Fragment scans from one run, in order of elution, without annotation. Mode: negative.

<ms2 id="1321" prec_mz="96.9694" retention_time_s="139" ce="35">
<mz>78.9587 79.9570</mz>
<rel>100 67</rel>
</ms2>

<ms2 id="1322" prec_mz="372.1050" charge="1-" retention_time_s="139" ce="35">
<mz>128.0350</mz>
<rel>100</rel>
</ms2>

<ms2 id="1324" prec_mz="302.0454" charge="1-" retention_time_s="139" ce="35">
<mz>57.9754 151.0258 173.5402</mz>
<rel>100 8 3</rel>
</ms2>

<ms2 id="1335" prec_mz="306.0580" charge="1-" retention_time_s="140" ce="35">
<mz>61.9881 173.5361</mz>
<rel>100 1</rel>
</ms2>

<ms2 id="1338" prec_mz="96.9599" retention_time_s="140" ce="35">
<mz>78.9587 79.9570 96.9598</mz>
<rel>76 48 100</rel>
</ms2>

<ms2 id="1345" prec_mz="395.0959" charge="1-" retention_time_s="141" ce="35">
<mz>108.0200 149.9843 149.9939 151.0258</mz>
<rel>7 2 2 100</rel>
</ms2>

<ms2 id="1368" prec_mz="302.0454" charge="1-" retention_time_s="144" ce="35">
<mz>57.9754 151.0259 173.5403</mz>
<rel>100 1 4</rel>
</ms2>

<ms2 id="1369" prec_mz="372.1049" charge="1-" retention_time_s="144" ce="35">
<mz>101.9406 128.0350 145.9304</mz>
<rel>2 100 1</rel>
</ms2>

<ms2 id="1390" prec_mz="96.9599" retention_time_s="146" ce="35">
<mz>78.9587 79.9571 96.9598</mz>
<rel>64 45 100</rel>
</ms2>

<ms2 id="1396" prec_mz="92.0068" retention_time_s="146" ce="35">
<mz>50.6325 52.4504 53.4906 56.9315 62.8650 63.5562 77.3565</mz>
<rel>80 99 90 84 88 100 99</rel>
</ms2>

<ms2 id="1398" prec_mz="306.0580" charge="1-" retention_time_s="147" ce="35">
<mz>61.9881</mz>
<rel>100</rel>
</ms2>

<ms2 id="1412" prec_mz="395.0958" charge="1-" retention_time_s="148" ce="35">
<mz>108.0200 151.0258</mz>
<rel>8 100</rel>
</ms2>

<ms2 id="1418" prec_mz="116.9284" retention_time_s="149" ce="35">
<mz>59.0136 73.0292 99.0086 99.9255 116.9282</mz>
<rel>1 52 2 100 84</rel>
</ms2>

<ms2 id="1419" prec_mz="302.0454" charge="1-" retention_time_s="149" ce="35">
<mz>57.9754</mz>
<rel>100</rel>
</ms2>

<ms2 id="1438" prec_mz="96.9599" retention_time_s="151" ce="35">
<mz>78.9587 79.9570 93.1289 96.9598</mz>
<rel>66 46 1 100</rel>
</ms2>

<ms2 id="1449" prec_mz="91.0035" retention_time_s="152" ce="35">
<mz>50.7568 56.2783 57.3697 72.9928 74.4204 81.6483</mz>
<rel>33 34 30 100 37 40</rel>
</ms2>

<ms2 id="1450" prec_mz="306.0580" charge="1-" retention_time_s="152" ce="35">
<mz>61.9881</mz>
<rel>100</rel>
</ms2>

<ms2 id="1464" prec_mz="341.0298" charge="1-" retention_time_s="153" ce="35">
<mz>78.9587 79.9570 96.9598 96.9693 149.9655 149.9745 149.9840 149.9923 150.0017</mz>
<rel>20 1 100 65 1 1 2 1 1</rel>
</ms2>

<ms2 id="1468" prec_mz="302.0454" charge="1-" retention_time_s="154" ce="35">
<mz>57.9754</mz>
<rel>100</rel>
</ms2>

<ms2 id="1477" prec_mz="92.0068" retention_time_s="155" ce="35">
<mz>56.3885 56.5019 58.2420 61.1395 67.6941</mz>
<rel>98 100 88 89 90</rel>
</ms2>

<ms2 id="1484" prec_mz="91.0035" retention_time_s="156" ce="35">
<mz>61.1192 63.3514</mz>
<rel>96 100</rel>
</ms2>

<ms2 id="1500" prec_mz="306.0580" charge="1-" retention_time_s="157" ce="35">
<mz>61.9881</mz>
<rel>100</rel>
</ms2>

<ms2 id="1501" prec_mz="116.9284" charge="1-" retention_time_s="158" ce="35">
<mz>59.0136 71.0500 73.0292 99.9255 116.9282</mz>
<rel>1 2 13 100 87</rel>
</ms2>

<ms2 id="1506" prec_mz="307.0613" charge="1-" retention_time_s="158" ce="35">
<mz>61.9881 62.9851 62.9923 87.0085</mz>
<rel>100 3 1 1</rel>
</ms2>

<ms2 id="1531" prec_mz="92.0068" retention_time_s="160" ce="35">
<mz>50.7185 51.4963 51.5344 59.1102 60.4238 65.1065 71.4250</mz>
<rel>93 96 92 90 84 76 100</rel>
</ms2>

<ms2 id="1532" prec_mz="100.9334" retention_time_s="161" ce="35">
<mz>51.0655 57.0343 64.0872 66.9278 83.9688 90.0232</mz>
<rel>65 100 75 75 80 77</rel>
</ms2>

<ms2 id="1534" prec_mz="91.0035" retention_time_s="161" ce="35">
<mz>51.1881 58.6132 59.6050 65.1195 66.7218 72.9929 87.8479 89.3655</mz>
<rel>54 62 57 56 62 100 56 59</rel>
</ms2>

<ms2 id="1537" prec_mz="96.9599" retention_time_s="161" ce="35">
<mz>62.9638 78.9588 79.9571 82.0545 95.0826 96.9598</mz>
<rel>1 57 43 1 1 100</rel>
</ms2>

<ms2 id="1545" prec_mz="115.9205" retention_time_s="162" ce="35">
<mz>71.0136 75.0434 97.9310 99.9256 115.9205</mz>
<rel>35 19 24 100 92</rel>
</ms2>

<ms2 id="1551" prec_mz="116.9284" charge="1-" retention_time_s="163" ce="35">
<mz>71.0500 73.0292 99.9255 116.9282</mz>
<rel>2 11 100 93</rel>
</ms2>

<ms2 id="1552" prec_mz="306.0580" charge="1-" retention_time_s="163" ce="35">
<mz>61.9881 173.5423</mz>
<rel>100 1</rel>
</ms2>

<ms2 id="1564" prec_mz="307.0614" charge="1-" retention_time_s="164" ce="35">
<mz>58.8883 61.9881 62.9922 102.9565 140.9037 238.2219</mz>
<rel>2 100 2 3 2 2</rel>
</ms2>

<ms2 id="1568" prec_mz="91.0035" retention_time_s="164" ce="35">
<mz>51.6312 52.6220 61.2200 70.2754 72.9928 75.6933</mz>
<rel>80 75 64 69 100 67</rel>
</ms2>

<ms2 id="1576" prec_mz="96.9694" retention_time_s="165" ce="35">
<mz>78.9588 79.9571 82.1048</mz>
<rel>100 82 1</rel>
</ms2>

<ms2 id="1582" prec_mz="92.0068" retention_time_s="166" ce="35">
<mz>63.0789 66.0914 67.2258</mz>
<rel>100 94 94</rel>
</ms2>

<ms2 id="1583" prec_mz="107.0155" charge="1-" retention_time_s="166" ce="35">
<mz>59.8046 70.8928 80.8857 94.5312 99.7113</mz>
<rel>100 91 79 89 89</rel>
</ms2>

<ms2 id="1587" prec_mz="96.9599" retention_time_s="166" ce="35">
<mz>61.9067 78.9587 79.9571 96.9598</mz>
<rel>1 59 48 100</rel>
</ms2>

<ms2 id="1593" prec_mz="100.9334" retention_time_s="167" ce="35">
<mz>53.5672 54.7933 63.0178 67.9075 74.5659 95.8115</mz>
<rel>100 87 99 92 88 92</rel>
</ms2>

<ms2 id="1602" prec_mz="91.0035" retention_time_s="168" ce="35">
<mz>62.9234 72.9929 79.9954</mz>
<rel>38 100 38</rel>
</ms2>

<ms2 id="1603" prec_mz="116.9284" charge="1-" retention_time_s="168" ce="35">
<mz>55.0187 59.0135 71.0500 73.0292 99.9255 116.9282</mz>
<rel>1 1 1 13 100 85</rel>
</ms2>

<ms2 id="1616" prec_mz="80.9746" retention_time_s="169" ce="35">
<mz>59.8900 62.9639 78.9587 80.9744</mz>
<rel>11 36 100 61</rel>
</ms2>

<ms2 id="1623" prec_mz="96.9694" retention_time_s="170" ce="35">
<mz>57.9240 62.9052 78.9587 79.9571 87.8931</mz>
<rel>1 1 100 83 1</rel>
</ms2>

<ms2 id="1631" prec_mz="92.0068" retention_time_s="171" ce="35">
<mz>57.9034 70.8113 72.9928</mz>
<rel>70 70 100</rel>
</ms2>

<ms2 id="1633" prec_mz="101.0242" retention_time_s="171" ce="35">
<mz>53.0045 78.9859 83.8683</mz>
<rel>84 100 96</rel>
</ms2>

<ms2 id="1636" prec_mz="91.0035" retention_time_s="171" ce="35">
<mz>63.0383 63.4128 67.5384 71.3110 72.9930 77.6163 89.3700</mz>
<rel>54 54 60 54 100 56 57</rel>
</ms2>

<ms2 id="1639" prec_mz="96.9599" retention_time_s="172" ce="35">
<mz>63.9773 78.9587 79.9570 96.9598</mz>
<rel>1 57 45 100</rel>
</ms2>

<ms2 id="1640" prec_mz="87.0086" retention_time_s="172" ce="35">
<mz>75.2584 77.7337 79.2226 87.0084</mz>
<rel>17 18 16 100</rel>
</ms2>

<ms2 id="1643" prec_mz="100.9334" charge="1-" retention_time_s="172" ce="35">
<mz>50.2766 51.8834 55.3869 57.0344 63.3435 80.9940 82.1399 83.3854 95.2462 96.6365</mz>
<rel>88 85 88 97 87 100 85 84 99 82</rel>
</ms2>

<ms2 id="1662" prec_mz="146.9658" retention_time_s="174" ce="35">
<mz>59.0136 61.9476 61.9881 64.0561 101.0241 102.9316</mz>
<rel>3 2 100 2 3 5</rel>
</ms2>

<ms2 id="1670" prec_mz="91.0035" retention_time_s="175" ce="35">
<mz>55.1509 58.4363 68.5165 72.9929 73.8581 75.4689</mz>
<rel>51 51 58 100 53 52</rel>
</ms2>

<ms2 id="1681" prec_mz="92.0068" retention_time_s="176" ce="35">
<mz>51.7090 54.8780 55.2133 59.3437 59.4729 64.7087 71.9044</mz>
<rel>100 82 100 81 91 87 94</rel>
</ms2>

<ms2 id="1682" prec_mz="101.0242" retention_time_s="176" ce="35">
<mz>52.1985 57.0343 61.9504 94.3313</mz>
<rel>69 100 53 64</rel>
</ms2>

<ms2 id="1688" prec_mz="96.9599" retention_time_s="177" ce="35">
<mz>78.9587 79.9571 96.9598</mz>
<rel>50 44 100</rel>
</ms2>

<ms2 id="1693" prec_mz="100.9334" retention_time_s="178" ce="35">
<mz>63.0478 83.9010 85.9596 86.1118 97.9510 100.9332</mz>
<rel>87 67 66 68 65 100</rel>
</ms2>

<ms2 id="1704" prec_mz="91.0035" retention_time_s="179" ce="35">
<mz>50.2489 53.9798 66.6147 72.9928 73.8476 76.5820 80.4765</mz>
<rel>45 60 49 100 52 49 46</rel>
</ms2>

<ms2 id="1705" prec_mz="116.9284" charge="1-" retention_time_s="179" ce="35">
<mz>55.0187 71.0499 73.0292 99.9255 116.9282</mz>
<rel>1 1 14 100 81</rel>
</ms2>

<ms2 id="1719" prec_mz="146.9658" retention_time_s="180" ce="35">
<mz>59.0136 61.9881 64.9154 70.8801 71.0137 101.0243 102.9317 134.9379</mz>
<rel>3 100 2 2 2 3 5 2</rel>
</ms2>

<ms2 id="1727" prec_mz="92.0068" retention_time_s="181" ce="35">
<mz>51.7876 59.3919 64.0697 75.6366</mz>
<rel>86 79 94 100</rel>
</ms2>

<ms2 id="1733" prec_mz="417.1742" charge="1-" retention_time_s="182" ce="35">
<mz>56.8973 74.0244 87.0084 89.0881 100.0037 115.0510 128.9984 378.1776 400.1461 417.1743</mz>
<rel>36 49 44 28 50 100 30 29 46 86</rel>
</ms2>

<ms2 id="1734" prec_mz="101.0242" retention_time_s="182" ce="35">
<mz>50.5984 51.7069 56.5133 61.7340 61.8840 72.8439 77.6065 78.7642</mz>
<rel>83 98 83 85 84 82 94 100</rel>
</ms2>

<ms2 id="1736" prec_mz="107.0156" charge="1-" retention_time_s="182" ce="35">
<mz>64.6488 70.8812</mz>
<rel>100 98</rel>
</ms2>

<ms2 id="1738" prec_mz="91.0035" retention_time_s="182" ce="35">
<mz>51.1654 51.8356 72.7117 72.9929 73.5350</mz>
<rel>58 63 70 100 68</rel>
</ms2>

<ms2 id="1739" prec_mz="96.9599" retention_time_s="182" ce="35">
<mz>59.9854 78.9587 79.9571 96.9598</mz>
<rel>1 52 47 100</rel>
</ms2>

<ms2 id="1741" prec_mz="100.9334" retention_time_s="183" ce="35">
<mz>50.9411 59.9111 86.9498</mz>
<rel>100 76 87</rel>
</ms2>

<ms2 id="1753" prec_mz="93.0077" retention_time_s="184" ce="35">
<mz>56.8665 57.2168 60.3736 76.0620 76.8047 78.1743 78.3173 80.6433 90.7674</mz>
<rel>100 84 74 79 98 75 81 74 87</rel>
</ms2>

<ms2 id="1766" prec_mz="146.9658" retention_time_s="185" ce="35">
<mz>61.9349 61.9881 71.0137 74.0134 74.0619 99.0157 101.0047 101.0241 102.9317</mz>
<rel>2 100 3 2 2 2 2 2 5</rel>
</ms2>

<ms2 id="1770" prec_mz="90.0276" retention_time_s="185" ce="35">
<mz>52.3749 54.0720 56.7397 71.4563 81.7333 84.3879 90.0275</mz>
<rel>36 42 33 34 31 35 100</rel>
</ms2>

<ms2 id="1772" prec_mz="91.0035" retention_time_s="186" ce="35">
<mz>56.2388 62.3717 65.8303 66.3886 71.0355 71.7066 75.0663</mz>
<rel>96 89 83 81 92 78 100</rel>
</ms2>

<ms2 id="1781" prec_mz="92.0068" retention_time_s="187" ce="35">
<mz>50.2770 56.6635 59.0022 69.2898 86.6357 87.3390</mz>
<rel>98 100 86 88 93 92</rel>
</ms2>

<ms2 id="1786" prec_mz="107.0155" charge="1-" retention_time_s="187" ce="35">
<mz>53.6580 64.7720 65.5264 66.2848 90.0270 90.6936 90.7103 91.7033 93.0739 99.1729</mz>
<rel>89 79 81 92 79 78 76 100 89 95</rel>
</ms2>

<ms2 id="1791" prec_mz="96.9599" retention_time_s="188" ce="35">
<mz>78.9587 79.9571 86.0564 96.9598</mz>
<rel>50 49 1 100</rel>
</ms2>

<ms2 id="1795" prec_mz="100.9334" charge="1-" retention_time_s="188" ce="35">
<mz>51.5319 54.5760 59.2795 65.8717 81.1134 82.7666 87.8192 88.1697</mz>
<rel>85 72 100 88 81 93 84 81</rel>
</ms2>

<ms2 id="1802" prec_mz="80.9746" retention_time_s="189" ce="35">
<mz>62.9639 78.9587 80.9744 80.9769</mz>
<rel>29 100 62 15</rel>
</ms2>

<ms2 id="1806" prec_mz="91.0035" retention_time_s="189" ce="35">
<mz>51.8492 56.0904 56.2440 72.9928</mz>
<rel>42 41 44 100</rel>
</ms2>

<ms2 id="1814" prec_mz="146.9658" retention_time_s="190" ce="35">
<mz>61.9881 71.0136 100.9332 101.0050 101.0243 102.9316 103.0552</mz>
<rel>100 2 2 3 2 3 2</rel>
</ms2>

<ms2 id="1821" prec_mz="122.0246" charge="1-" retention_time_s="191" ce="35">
<mz>61.9882 66.0347 75.0085 78.9216 92.0266 94.0295 122.0246</mz>
<rel>31 33 99 26 62 98 100</rel>
</ms2>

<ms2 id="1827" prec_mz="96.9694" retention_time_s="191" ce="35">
<mz>62.9014 78.9588 79.9571</mz>
<rel>1 100 96</rel>
</ms2>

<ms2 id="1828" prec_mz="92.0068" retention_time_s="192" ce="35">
<mz>54.3674 58.4939 59.2651 60.7192 62.2348 62.5320 76.9328 80.1342 80.8649</mz>
<rel>84 100 84 82 94 85 85 85 88</rel>
</ms2>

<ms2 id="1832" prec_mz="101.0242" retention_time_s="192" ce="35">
<mz>52.1219 52.3898 52.6954 56.8763 62.6574 64.5028 70.3962 84.7300</mz>
<rel>88 84 89 91 94 94 100 96</rel>
</ms2>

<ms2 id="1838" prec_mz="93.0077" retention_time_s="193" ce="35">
<mz>57.4611 59.2655 61.1251 61.8712 61.9115 64.0960 67.6217 70.4650 72.6109 88.0765</mz>
<rel>74 96 87 90 88 80 86 84 100 91</rel>
</ms2>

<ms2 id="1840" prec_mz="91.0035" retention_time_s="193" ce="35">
<mz>50.1970 51.6026 51.8164 58.4741 63.9707 71.1270 71.9824 82.9924 84.5636 84.6830</mz>
<rel>69 78 79 73 73 77 84 72 80 100</rel>
</ms2>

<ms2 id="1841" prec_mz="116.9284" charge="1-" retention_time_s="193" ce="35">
<mz>59.0136 71.0499 73.0292 99.9255 116.9282</mz>
<rel>2 2 9 100 86</rel>
</ms2>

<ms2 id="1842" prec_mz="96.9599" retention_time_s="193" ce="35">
<mz>78.9587 79.9570 96.9598</mz>
<rel>46 45 100</rel>
</ms2>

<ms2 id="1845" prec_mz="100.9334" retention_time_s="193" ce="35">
<mz>55.6555 57.1601 58.7027 58.8451 80.6040 84.8512 89.4604 93.4132 98.2902 100.9333</mz>
<rel>100 91 87 80 87 89 96 99 87 86</rel>
</ms2>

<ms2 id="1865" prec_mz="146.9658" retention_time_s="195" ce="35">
<mz>61.9881 67.0786 101.0243 102.9318</mz>
<rel>100 2 2 4</rel>
</ms2>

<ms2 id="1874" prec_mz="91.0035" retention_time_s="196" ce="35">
<mz>55.6607 58.4257 58.6463 72.7789 72.9929 80.7074</mz>
<rel>55 59 49 49 100 52</rel>
</ms2>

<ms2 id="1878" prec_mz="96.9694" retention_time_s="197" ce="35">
<mz>78.9587 79.9571</mz>
<rel>100 94</rel>
</ms2>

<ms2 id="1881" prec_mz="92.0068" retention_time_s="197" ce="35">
<mz>50.8677 52.9479 65.8000 67.6479 72.1443 74.2075</mz>
<rel>85 100 82 78 77 79</rel>
</ms2>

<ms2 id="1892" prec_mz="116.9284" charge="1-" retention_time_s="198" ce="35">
<mz>59.0136 73.0292 99.9255 116.9282</mz>
<rel>1 9 100 83</rel>
</ms2>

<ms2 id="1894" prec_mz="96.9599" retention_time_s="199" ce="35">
<mz>78.9588 79.9571 81.8913 96.9598</mz>
<rel>45 46 1 100</rel>
</ms2>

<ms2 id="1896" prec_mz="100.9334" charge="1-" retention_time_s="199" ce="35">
<mz>57.0882 64.4582 67.5932 75.0073</mz>
<rel>95 93 90 100</rel>
</ms2>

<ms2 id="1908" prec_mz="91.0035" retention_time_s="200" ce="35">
<mz>57.9141 66.3702 70.0242 72.9929 79.7384</mz>
<rel>81 78 81 100 79</rel>
</ms2>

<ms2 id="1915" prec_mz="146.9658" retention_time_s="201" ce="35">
<mz>61.9881 101.0046 101.0244 102.9317 110.0473</mz>
<rel>100 2 3 3 2</rel>
</ms2>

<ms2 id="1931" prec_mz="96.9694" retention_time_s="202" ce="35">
<mz>56.0766 78.9588 79.9571</mz>
<rel>1 99 100</rel>
</ms2>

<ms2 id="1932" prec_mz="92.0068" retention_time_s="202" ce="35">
<mz>51.2553 60.0265</mz>
<rel>100 80</rel>
</ms2>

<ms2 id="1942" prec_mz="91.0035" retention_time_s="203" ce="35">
<mz>58.6154 63.8411 64.2652 77.9227 81.6780</mz>
<rel>80 100 83 72 85</rel>
</ms2>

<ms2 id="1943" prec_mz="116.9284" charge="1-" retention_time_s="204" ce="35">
<mz>71.0499 73.0292 99.9255 116.9282</mz>
<rel>1 8 100 85</rel>
</ms2>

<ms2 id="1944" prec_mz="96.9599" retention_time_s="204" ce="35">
<mz>71.9946 78.9588 79.9570 96.9598</mz>
<rel>1 45 45 100</rel>
</ms2>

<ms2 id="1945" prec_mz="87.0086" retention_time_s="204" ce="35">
<mz>60.6531 87.0085</mz>
<rel>21 100</rel>
</ms2>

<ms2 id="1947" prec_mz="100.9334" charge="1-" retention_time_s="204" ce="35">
<mz>52.5334 54.3633 57.0343 59.7643 67.5294 89.6872</mz>
<rel>69 67 100 67 69 68</rel>
</ms2>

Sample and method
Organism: Homo sapiens
MS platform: Thermo Fusion Tribrid Orbitrap
Preparation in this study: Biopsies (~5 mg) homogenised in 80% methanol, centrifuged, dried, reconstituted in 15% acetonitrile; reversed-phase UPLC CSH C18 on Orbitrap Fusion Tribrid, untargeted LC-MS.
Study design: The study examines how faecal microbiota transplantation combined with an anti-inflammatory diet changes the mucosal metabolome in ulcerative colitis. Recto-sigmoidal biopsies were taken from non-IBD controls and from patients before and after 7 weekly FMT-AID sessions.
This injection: clinical group: ulcerative colitis; material: colon biopsy; treatment: before FMT-AID; chromatography: Reversed phase; ACQUITY UPLC CSH C18 (100 x 1 mm, 1.7 um)
Dataset: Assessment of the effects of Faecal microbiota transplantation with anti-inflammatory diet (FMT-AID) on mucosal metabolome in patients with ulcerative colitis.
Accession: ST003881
